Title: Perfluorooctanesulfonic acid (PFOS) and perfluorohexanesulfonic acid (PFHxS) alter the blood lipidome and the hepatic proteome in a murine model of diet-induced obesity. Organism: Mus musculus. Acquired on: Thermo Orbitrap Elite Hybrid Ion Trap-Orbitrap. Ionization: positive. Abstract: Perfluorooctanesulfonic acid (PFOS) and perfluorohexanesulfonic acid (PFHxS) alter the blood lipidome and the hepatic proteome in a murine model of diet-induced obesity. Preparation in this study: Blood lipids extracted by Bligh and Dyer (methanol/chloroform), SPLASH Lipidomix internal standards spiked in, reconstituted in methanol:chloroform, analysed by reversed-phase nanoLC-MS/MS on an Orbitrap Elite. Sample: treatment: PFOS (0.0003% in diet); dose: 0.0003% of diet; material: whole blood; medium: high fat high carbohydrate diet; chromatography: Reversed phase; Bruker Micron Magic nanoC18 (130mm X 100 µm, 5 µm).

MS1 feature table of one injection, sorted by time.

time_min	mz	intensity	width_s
51.76	578.345	2.1e3	54
51.76	367.300	2.1e3	29
51.76	622.513	1.9e3	34
51.76	764.432	1.6e3	34
51.83	399.096	5.2e3	42
51.83	640.156	2.7e3	29
51.83	437.193	1.8e3	47
51.83	385.274	1.7e3	46
51.89	590.321	4.3e3	43
51.89	634.370	3.2e3	50
51.89	477.357	2.3e3	30
51.89	762.453	1.3e3	31
51.89	562.350	1.3e3	37
51.97	506.360	8.9e3	21
51.97	504.344	7.8e3	13
51.97	550.328	4.0e3	38
52.11	617.175	1.7e3	96
52.11	390.277	1.0e3	19
52.11	375.077	1.0e3	46
52.17	371.162	3.9e3	76
52.17	414.063	8.6e2	13
52.31	627.195	2.0e3	96
52.31	609.220	9.0e2	24
52.31	354.642	7.7e2	14
52.35	493.112	1.3e3	21
52.35	360.067	8.7e2	21
52.38	471.130	1.2e4	24
52.38	449.149	7.2e3	24
52.38	400.579	9.9e2	17
52.45	399.080	4.8e3	38
52.45	601.089	1.8e3	29
52.51	609.592	1.0e3	28
52.54	418.880	5.8e3	63
52.54	400.079	2.4e3	34
52.54	465.250	2.2e3	61
52.54	597.061	2.1e3	75
52.54	365.145	1.9e3	61
52.54	507.363	1.9e3	81
52.54	379.161	1.7e3	53
52.54	911.144	1.6e3	97
52.54	371.264	1.5e3	25
52.54	443.928	1.0e3	22
52.54	908.236	7.5e2	17
52.58	354.337	2.7e3	57
52.58	354.347	2.0e3	57
52.58	608.360	1.9e3	19
52.58	530.138	1.8e3	57
52.58	628.193	1.3e3	116
52.58	603.106	1.3e3	33
52.58	481.263	1.2e3	47
52.58	575.096	1.2e3	16
52.58	420.188	1.1e3	30
52.58	465.083	1.1e3	21
52.58	640.212	1.0e3	50
52.58	397.172	9.8e2	16
52.58	646.263	8.9e2	17
52.58	599.504	8.4e2	17
52.63	476.313	9.4e3	42
52.63	625.198	8.1e3	96
52.63	495.128	7.8e3	67
52.63	387.193	4.5e3	62
52.63	411.094	4.3e3	50
52.63	638.214	3.1e3	104
52.63	485.112	2.7e3	57
52.63	406.172	1.4e3	57
52.63	399.770	1.3e3	39
52.63	630.375	8.3e2	15
52.63	560.132	8.2e2	29
52.66	479.186	1.1e3	48
52.66	686.214	9.1e2	50
52.70	625.084	2.9e3	44
52.72	434.157	2.8e3	64
52.80	377.091	5.3e3	63
52.80	436.890	3.5e3	72
52.80	393.297	2.7e3	51
52.80	367.882	1.2e3	28
52.80	912.523	1.1e3	45
52.87	459.906	5.9e3	72
52.87	696.278	1.7e3	33
52.87	554.854	1.6e3	76
52.87	408.909	1.1e3	45
52.94	424.897	2.9e3	77
53.01	633.356	1.6e3	84
53.01	621.299	1.4e3	101
53.01	790.557	1.3e3	40
53.01	481.352	1.0e3	29
53.07	498.346	3.0e3	50
53.07	546.487	1.2e3	92
53.07	599.504	1.2e3	34
53.07	369.141	1.1e3	28
53.07	477.357	1.0e3	19
53.09	599.254	2.2e3	63
53.09	672.278	1.9e3	71
53.09	357.146	1.8e3	37
53.09	508.340	1.3e3	71
53.09	552.344	1.3e3	52
53.13	477.917	1.8e3	76
53.13	351.131	1.5e3	53
53.13	630.375	1.2e3	46
53.13	528.271	1.1e3	15
53.13	644.353	1.1e3	19
53.18	648.278	4.2e3	50
53.18	592.362	2.3e3	68
53.18	578.345	1.5e3	95
53.26	471.131	1.0e4	23
53.26	528.344	8.1e3	59
53.26	618.374	6.6e3	71
53.26	632.352	4.9e3	76
53.26	507.122	3.5e3	67
53.26	601.090	2.1e3	23
53.26	650.366	1.7e3	65
53.26	650.438	1.2e3	54
53.33	511.389	5.4e3	45
53.33	658.407	3.0e3	70
53.33	664.418	1.5e3	109
53.33	609.360	1.4e3	111
53.33	465.084	1.4e3	24
53.33	581.285	1.4e3	37
53.33	688.418	1.2e3	26
53.33	855.514	9.4e2	39
53.41	622.406	6.4e3	72
53.41	655.315	5.4e3	100
53.41	690.396	5.1e3	88
53.41	678.397	5.1e3	77
53.41	708.407	4.4e3	100
53.41	746.423	3.2e3	69
53.41	664.381	2.7e3	70
53.41	658.368	2.5e3	55
53.41	672.384	2.4e3	46
53.41	706.392	2.3e3	65
53.41	644.391	2.2e3	59
53.41	594.377	2.1e3	76
53.41	686.401	1.9e3	60
53.41	682.392	1.8e3	80
53.41	762.418	1.7e3	88
53.41	620.391	1.7e3	88
53.41	670.407	1.7e3	68
53.41	708.541	1.6e3	64
53.41	804.465	1.4e3	69
53.41	674.402	1.3e3	88
53.41	656.391	1.3e3	54
53.41	605.553	1.3e3	79
53.41	571.359	1.3e3	55
53.41	736.403	1.2e3	84
53.41	662.365	1.2e3	87
53.41	591.359	1.2e3	66
53.41	726.559	1.2e3	19
53.41	755.620	1.2e3	50
53.41	635.385	1.1e3	50
53.41	604.363	1.1e3	72
53.44	652.381	8.9e3	91
53.44	632.391	6.7e3	64
53.44	722.423	6.6e3	80
53.44	692.412	6.4e3	73
53.44	648.386	4.1e3	59
53.44	706.429	4.0e3	93
53.44	618.335	3.4e3	66
53.44	566.345	3.0e3	46
53.44	694.392	3.0e3	74
53.44	688.380	2.2e3	55
53.44	716.412	1.7e3	51
53.44	680.376	1.5e3	94
53.44	732.407	1.5e3	85
53.44	638.366	1.4e3	55
53.44	606.378	1.4e3	79
53.44	638.403	1.2e3	32
53.44	675.543	1.2e3	42
53.44	523.114	1.2e3	69
53.44	764.178	1.2e3	52
53.44	902.538	1.0e3	91
53.49	666.397	1.2e4	65
53.49	529.399	9.4e3	54
53.49	704.412	7.5e3	77
53.49	624.386	6.7e3	63
53.49	720.408	4.4e3	87
53.49	734.423	4.3e3	79
53.49	718.428	3.8e3	91
53.49	680.413	3.0e3	79
53.49	764.434	2.8e3	88
53.49	662.402	2.6e3	73
53.49	760.439	2.4e3	84
53.49	676.380	2.1e3	65
53.49	738.418	1.9e3	78
53.49	551.381	1.9e3	38
53.49	752.434	1.7e3	80
53.49	794.444	1.6e3	84
53.49	617.155	1.6e3	85
53.49	623.315	1.5e3	75
53.49	702.396	1.5e3	86
53.49	744.444	1.5e3	69
53.49	724.403	1.5e3	101
53.49	750.455	1.4e3	82
53.49	763.180	1.4e3	126
53.49	728.412	1.3e3	50
53.49	802.449	1.3e3	65
53.49	637.426	1.2e3	85
53.49	660.386	1.1e3	51
53.57	748.439	4.0e3	97
53.57	654.398	3.4e3	89
53.57	778.449	2.9e3	92
53.57	762.455	2.6e3	95
53.57	730.428	2.6e3	61
53.57	694.429	2.5e3	92
53.57	750.418	2.1e3	63
53.57	732.444	1.9e3	84
53.57	696.408	1.8e3	93
53.57	766.450	1.4e3	86
53.57	916.517	1.4e3	60
53.57	684.408	1.4e3	59
53.57	712.417	1.3e3	40
53.57	820.460	1.2e3	51
53.57	711.111	1.1e3	56
53.57	744.407	1.1e3	59
53.57	786.654	1.1e3	46
53.64	666.210	2.3e3	99
53.64	836.199	2.2e3	70
53.64	431.068	1.9e3	69
53.64	801.161	1.5e3	63
53.72	724.440	3.7e3	94
53.72	652.194	3.4e3	134
53.72	702.213	2.9e3	63
53.72	710.424	2.5e3	65
53.72	736.440	1.8e3	108
53.72	744.553	7.8e2	31
53.76	782.226	4.2e3	77
53.76	687.182	3.4e3	95
53.76	654.192	1.4e3	75
53.76	790.558	1.2e3	42
53.76	644.319	1.0e3	45
53.76	747.189	1.0e3	42
53.76	839.195	9.8e2	42
53.76	763.422	7.6e2	49
53.79	433.082	1.0e4	13
53.79	425.288	6.4e3	10
53.79	359.063	5.5e3	15
53.79	765.156	1.3e3	42
53.79	727.143	1.2e3	56
53.79	413.077	9.4e2	51
53.79	733.448	8.4e2	46
53.86	668.414	3.1e3	92
53.89	927.267	1.1e4	63
53.89	1001.286	8.9e3	63
53.89	686.182	5.9e3	101
53.89	760.201	4.4e3	77
53.89	799.181	3.3e3	50
53.89	929.265	2.2e3	63
53.89	780.466	2.0e3	92
53.89	703.213	1.9e3	69
53.89	801.180	1.9e3	54
53.89	738.455	1.6e3	67
53.89	595.137	1.3e3	51
53.89	873.201	1.3e3	49
53.89	790.538	1.1e3	48
53.89	968.246	1.0e3	46
53.89	389.112	7.8e2	51
53.89	802.161	7.5e2	39
53.89	794.481	7.3e2	45
53.93	854.246	3.5e3	63
53.93	546.282	2.3e3	100
53.93	688.179	2.0e3	93
53.93	435.308	1.9e3	153
53.93	783.225	1.5e3	55
53.93	837.236	8.7e2	42
53.96	524.362	2.1e3	64
53.96	806.481	9.6e2	46
54.03	430.888	6.0e3	19
54.03	432.885	5.2e3	15
54.03	431.092	3.7e3	29
54.03	428.891	3.3e3	11
54.03	434.882	2.1e3	16
54.03	674.295	1.5e3	52
54.03	476.003	1.1e3	35
54.03	918.534	1.0e3	68
54.09	927.248	7.1e2	38
54.16	740.435	9.8e2	51
54.16	669.155	7.5e2	45
54.16	682.335	7.4e2	19
54.19	1146.325	6.7e3	16
54.19	928.266	5.4e3	69
54.19	1002.285	4.1e3	68
54.19	1072.306	4.0e3	16
54.19	1038.270	3.3e3	16
54.19	1220.343	2.9e3	105
54.19	1037.270	2.4e3	18
54.19	908.238	2.4e3	86
54.19	800.183	2.4e3	16
54.19	1186.308	2.1e3	16
54.19	858.204	1.8e3	18
54.19	1296.363	1.3e3	18
54.19	982.257	1.3e3	46
54.19	1188.305	1.1e3	42
54.19	820.209	1.1e3	42
54.19	471.096	1.0e3	45
54.19	930.265	8.3e2	33
54.19	934.528	8.1e2	34
54.19	984.236	7.6e2	15
54.19	782.444	7.0e2	42
54.19	796.460	6.9e2	59
54.27	478.329	1.2e4	16
54.27	504.345	9.1e3	13
54.27	1222.344	3.2e3	18
54.27	1115.286	1.9e3	18
54.27	1006.241	1.5e3	58
54.27	894.228	1.0e3	36
54.35	435.810	9.9e2	49
54.38	483.076	8.0e2	51
54.41	391.284	1.2e3	33
54.41	580.361	7.1e2	23
54.46	449.121	9.9e2	28
54.52	540.159	9.8e2	92
54.54	1037.270	1.9e3	9
54.54	1185.307	1.7e3	29
54.54	873.202	1.1e3	7
54.54	369.122	7.8e2	37
54.60	760.220	8.5e2	41
54.63	689.158	8.9e2	27
